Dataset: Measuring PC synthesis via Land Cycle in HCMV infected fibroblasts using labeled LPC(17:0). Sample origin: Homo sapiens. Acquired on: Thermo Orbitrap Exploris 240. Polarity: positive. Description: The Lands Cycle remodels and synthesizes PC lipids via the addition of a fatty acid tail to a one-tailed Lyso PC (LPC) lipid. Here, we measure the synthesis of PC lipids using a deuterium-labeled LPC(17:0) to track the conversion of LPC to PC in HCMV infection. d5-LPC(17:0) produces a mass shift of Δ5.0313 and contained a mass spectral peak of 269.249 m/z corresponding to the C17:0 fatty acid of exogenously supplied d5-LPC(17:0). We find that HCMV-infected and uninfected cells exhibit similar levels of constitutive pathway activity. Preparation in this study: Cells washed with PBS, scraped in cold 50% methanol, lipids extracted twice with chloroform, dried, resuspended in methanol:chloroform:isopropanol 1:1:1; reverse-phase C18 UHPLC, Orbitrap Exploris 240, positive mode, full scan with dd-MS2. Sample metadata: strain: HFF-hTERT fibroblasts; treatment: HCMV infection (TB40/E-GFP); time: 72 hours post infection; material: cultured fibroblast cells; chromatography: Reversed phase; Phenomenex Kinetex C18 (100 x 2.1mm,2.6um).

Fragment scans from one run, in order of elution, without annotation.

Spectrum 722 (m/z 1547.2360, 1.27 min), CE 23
VERY STRONG (> 50 %):
208.837, 242.541, 243.519, 691.743, 826.278, 910.029, 1156.670, 1233.034, 1233.207, 1380.934, 1438.393

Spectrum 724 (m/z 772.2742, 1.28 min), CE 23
VERY STRONG (> 50 %):
85.387, 88.584, 98.806, 119.121, 119.147, 152.359, 171.254, 182.962, 237.472, 268.359, 364.469

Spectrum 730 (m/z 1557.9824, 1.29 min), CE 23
VERY STRONG (> 50 %):
164.865, 173.617, 202.089, 244.533, 288.223, 1164.702, 1208.801
STRONG (15–50 %):
390.523

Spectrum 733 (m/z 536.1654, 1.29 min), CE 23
VERY STRONG (> 50 %):
299.062
STRONG (15–50 %):
65.007, 92.079, 250.109, 281.051, 415.036, 503.107
MEDIUM (4–15 %):
106.978

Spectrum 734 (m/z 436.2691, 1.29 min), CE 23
VERY STRONG (> 50 %):
54.961, 87.090, 88.978, 99.872, 143.936, 202.089, 213.965, 277.112

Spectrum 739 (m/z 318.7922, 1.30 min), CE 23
VERY STRONG (> 50 %):
68.985, 88.978, 202.089, 257.807, 260.088

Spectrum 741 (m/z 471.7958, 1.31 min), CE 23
VERY STRONG (> 50 %):
101.971, 114.865, 143.008, 157.135, 202.089, 297.683, 332.874, 407.392

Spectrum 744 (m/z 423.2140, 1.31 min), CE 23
VERY STRONG (> 50 %):
423.214
MEDIUM (4–15 %):
69.013, 76.037, 85.097, 88.978, 192.074, 209.084, 229.783, 259.721, 370.163

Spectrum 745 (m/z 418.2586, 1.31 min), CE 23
VERY STRONG (> 50 %):
69.919, 79.078, 177.055, 202.066, 228.957, 309.703

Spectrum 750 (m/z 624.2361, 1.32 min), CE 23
VERY STRONG (> 50 %):
84.959, 97.938, 123.942, 139.939, 239.094, 240.795, 404.922

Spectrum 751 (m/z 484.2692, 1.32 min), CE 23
VERY STRONG (> 50 %):
484.274
STRONG (15–50 %):
65.941, 66.068, 116.864, 121.918, 225.235, 239.108, 332.371

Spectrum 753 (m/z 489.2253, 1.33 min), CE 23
VERY STRONG (> 50 %):
489.225
MEDIUM (4–15 %):
263.926, 403.382, 453.288

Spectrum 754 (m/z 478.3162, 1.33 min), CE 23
VERY STRONG (> 50 %):
79.633, 79.777, 81.494, 89.040, 212.676, 272.732

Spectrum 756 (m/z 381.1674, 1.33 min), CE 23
VERY STRONG (> 50 %):
381.168
MEDIUM (4–15 %):
106.053, 125.062, 167.106, 202.066, 257.167, 354.733

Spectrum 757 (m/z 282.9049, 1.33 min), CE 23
VERY STRONG (> 50 %):
91.001, 202.066, 257.919

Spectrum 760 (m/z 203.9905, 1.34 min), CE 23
VERY STRONG (> 50 %):
203.991
STRONG (15–50 %):
202.066
MEDIUM (4–15 %):
46.898

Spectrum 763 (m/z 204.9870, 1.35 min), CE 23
VERY STRONG (> 50 %):
204.987
MEDIUM (4–15 %):
63.958, 88.978, 113.070, 142.149, 196.125, 202.066

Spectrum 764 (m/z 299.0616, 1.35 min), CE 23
VERY STRONG (> 50 %):
90.927, 209.170, 255.175, 266.062

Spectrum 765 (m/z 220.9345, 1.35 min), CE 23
VERY STRONG (> 50 %):
90.977
STRONG (15–50 %):
111.106, 152.932

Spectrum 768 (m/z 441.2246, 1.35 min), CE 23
VERY STRONG (> 50 %):
441.225
MEDIUM (4–15 %):
104.899, 217.271, 438.084
WEAK (≤ 4 %):
97.947, 214.073, 214.087

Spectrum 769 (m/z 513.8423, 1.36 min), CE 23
VERY STRONG (> 50 %):
89.956, 184.072, 355.245, 403.090

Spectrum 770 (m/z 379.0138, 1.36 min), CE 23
VERY STRONG (> 50 %):
52.099, 67.305, 72.547, 77.737, 139.575, 224.824, 231.717

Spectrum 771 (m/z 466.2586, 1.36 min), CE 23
VERY STRONG (> 50 %):
65.045, 94.117, 456.424, 460.695

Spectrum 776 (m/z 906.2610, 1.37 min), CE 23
VERY STRONG (> 50 %):
221.085, 266.909, 353.139, 355.072, 386.274, 429.089
STRONG (15–50 %):
124.978, 235.867

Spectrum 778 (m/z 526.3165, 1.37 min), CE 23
VERY STRONG (> 50 %):
65.733, 70.772, 107.141, 156.700, 274.665, 297.477, 429.020, 473.128

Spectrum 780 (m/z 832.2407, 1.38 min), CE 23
VERY STRONG (> 50 %):
355.070
STRONG (15–50 %):
202.089, 239.096, 299.062, 429.088
MEDIUM (4–15 %):
217.066, 221.084, 243.024, 281.052, 359.029, 415.036, 468.938, 603.388, 695.554, 705.826

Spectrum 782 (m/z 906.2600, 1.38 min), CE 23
VERY STRONG (> 50 %):
154.016, 177.864, 180.899, 202.089, 203.071, 207.985, 355.070, 356.266, 617.932, 649.677, 730.769, 757.742

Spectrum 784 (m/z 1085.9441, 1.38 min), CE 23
VERY STRONG (> 50 %):
127.486, 138.490, 154.701, 195.612, 227.387, 250.018, 258.437, 834.423, 1046.194

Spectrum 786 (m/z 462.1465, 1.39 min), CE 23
VERY STRONG (> 50 %):
94.075, 123.087, 191.240, 306.157

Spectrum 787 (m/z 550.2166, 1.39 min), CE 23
VERY STRONG (> 50 %):
74.030, 76.063, 77.109, 87.984, 130.122, 149.921, 152.036, 287.142, 328.807, 355.005, 470.144, 536.079

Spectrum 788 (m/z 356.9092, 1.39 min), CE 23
VERY STRONG (> 50 %):
51.959, 74.039, 287.009

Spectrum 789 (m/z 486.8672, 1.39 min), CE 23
VERY STRONG (> 50 %):
65.400, 66.470, 84.968, 87.530, 107.350, 115.250, 146.330, 327.237

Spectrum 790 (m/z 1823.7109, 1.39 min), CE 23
VERY STRONG (> 50 %):
296.142, 327.701, 380.668, 608.038, 632.642, 1298.251, 1731.313, 1770.235

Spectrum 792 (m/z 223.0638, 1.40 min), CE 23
VERY STRONG (> 50 %):
223.064
MEDIUM (4–15 %):
57.637, 92.549, 118.763, 174.053, 179.694

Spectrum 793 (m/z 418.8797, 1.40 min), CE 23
VERY STRONG (> 50 %):
53.866, 54.550, 56.439, 59.267, 63.550, 64.415, 69.609, 88.275, 90.474, 100.850, 109.441, 154.779, 159.748, 285.200, 299.978

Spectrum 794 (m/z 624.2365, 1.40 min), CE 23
VERY STRONG (> 50 %):
105.029, 133.105, 276.718, 307.232, 490.876, 500.200, 568.208

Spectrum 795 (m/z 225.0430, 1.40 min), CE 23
VERY STRONG (> 50 %):
225.043
STRONG (15–50 %):
175.005

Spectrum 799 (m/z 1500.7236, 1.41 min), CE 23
VERY STRONG (> 50 %):
166.736, 654.503, 1169.584

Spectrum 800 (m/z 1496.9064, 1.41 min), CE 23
VERY STRONG (> 50 %):
174.830, 189.574, 388.181, 827.482

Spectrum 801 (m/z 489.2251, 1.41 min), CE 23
VERY STRONG (> 50 %):
110.979, 135.842, 179.893, 213.189, 279.222, 431.730

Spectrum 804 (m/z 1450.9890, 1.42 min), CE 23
VERY STRONG (> 50 %):
225.243, 293.895, 315.928, 670.194, 827.891, 1012.058

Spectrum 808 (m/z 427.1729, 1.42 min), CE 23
VERY STRONG (> 50 %):
427.173
STRONG (15–50 %):
79.089, 308.763, 310.759, 312.806, 383.376

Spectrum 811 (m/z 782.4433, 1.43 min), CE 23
VERY STRONG (> 50 %):
430.697, 432.694, 490.652, 548.610
STRONG (15–50 %):
256.821, 314.780, 372.739, 374.735, 434.691, 488.655, 546.612, 550.608, 606.569, 608.567
MEDIUM (4–15 %):
82.945, 196.865, 198.863, 254.824, 258.818, 312.782, 316.777, 370.742, 376.732, 428.701, 486.659, 604.573, 664.531, 666.526

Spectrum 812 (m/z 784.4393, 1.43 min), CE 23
VERY STRONG (> 50 %):
432.693, 434.690, 490.652, 550.607
STRONG (15–50 %):
256.821, 258.818, 372.737, 374.735, 430.697, 488.655, 548.611, 552.604, 608.566, 610.563
MEDIUM (4–15 %):
82.945, 196.865, 198.862, 254.825, 314.780, 316.776, 318.774, 376.733, 432.656, 436.687, 546.613, 606.569, 666.522, 668.522

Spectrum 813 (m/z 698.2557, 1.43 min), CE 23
VERY STRONG (> 50 %):
77.881, 221.083, 239.095, 252.308, 295.104, 313.011, 336.087, 341.384, 369.122, 693.478

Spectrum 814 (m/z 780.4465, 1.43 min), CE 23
VERY STRONG (> 50 %):
430.696, 432.694, 488.655, 490.652, 546.614, 548.611
STRONG (15–50 %):
254.823, 256.821, 314.779, 372.738, 428.700, 604.573, 606.569
MEDIUM (4–15 %):
82.945, 196.866, 198.863, 312.782, 316.777, 370.741, 374.736, 486.658, 544.616, 662.530, 664.528

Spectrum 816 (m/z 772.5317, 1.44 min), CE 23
VERY STRONG (> 50 %):
202.066, 239.095, 369.121, 382.382, 458.838, 703.328
STRONG (15–50 %):
98.100, 138.033, 393.790

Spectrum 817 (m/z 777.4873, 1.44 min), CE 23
VERY STRONG (> 50 %):
430.697, 488.656, 546.614
STRONG (15–50 %):
82.945, 83.967, 124.863, 134.165, 208.213, 254.824, 256.820, 312.784, 352.024, 370.743, 381.959, 428.699, 437.042, 544.613, 604.574

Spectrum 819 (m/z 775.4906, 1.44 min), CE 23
VERY STRONG (> 50 %):
203.085
STRONG (15–50 %):
90.890, 189.031, 253.825, 262.249, 405.072, 422.245, 428.701, 486.660, 544.617

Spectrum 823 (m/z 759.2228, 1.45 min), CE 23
VERY STRONG (> 50 %):
299.062, 300.061, 430.089, 504.109
STRONG (15–50 %):
167.056, 239.096, 281.052, 282.052, 355.070, 356.071, 359.029, 360.030, 415.037, 416.038, 429.089, 503.107
MEDIUM (4–15 %):
92.925, 149.045, 149.170, 221.085, 257.771, 295.103, 341.020, 453.705

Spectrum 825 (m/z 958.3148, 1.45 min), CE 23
VERY STRONG (> 50 %):
548.610, 550.607, 664.528, 666.525
STRONG (15–50 %):
430.697, 432.693, 488.655, 490.650, 546.610, 606.570, 608.566, 610.563, 668.520, 724.483, 726.481, 782.441, 784.440
MEDIUM (4–15 %):
138.906, 198.862, 254.825, 256.821, 374.735, 434.691, 552.605, 662.529, 717.652, 722.482, 780.447
